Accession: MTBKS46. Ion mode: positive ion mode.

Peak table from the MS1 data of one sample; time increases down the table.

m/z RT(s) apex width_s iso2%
139.963 279 1.5e5 22 -
127.024 282 2.4e5 113 -
145.954 282 2.1e5 129 -
173.026 282 1.9e5 28 -
202.078 286 7.1e5 47 -
275.164 286 3.5e5 19 -
143.959 286 3.0e5 69 -
220.003 286 2.9e5 69 -
221.047 286 2.8e5 72 -
280.097 286 2.6e5 94 -
158.011 286 2.0e5 25 -
188.085 286 1.9e5 31 -
127.024 286 1.7e5 50 -
126.998 286 1.6e5 31 -
270.022 289 5.3e5 25 -
172.018 289 4.0e5 100 -
189.079 289 2.5e5 35 -
203.996 289 2.1e5 82 -
213.923 289 1.7e5 41 -
288.032 292 7.3e5 16 -
160.990 292 7.1e5 94 -
174.034 292 6.1e5 19 -
205.016 292 5.8e5 19 -
262.050 292 3.4e5 78 -
216.045 292 2.9e5 28 -
236.034 295 6.7e5 13 -
227.016 295 5.4e5 28 -
203.000 295 4.6e5 38 -
305.952 295 2.2e5 41 -
161.969 295 2.1e5 47 -
312.068 295 2.0e5 16 -
134.987 295 1.9e5 50 -
199.013 295 1.7e5 50 -
234.019 295 1.5e5 22 -
196.003 295 1.5e5 41 -
182.985 298 7.4e5 38 -
177.992 298 5.9e5 63 -
186.981 298 5.6e5 44 -
145.954 298 2.8e5 82 -
185.985 298 2.3e5 53 -
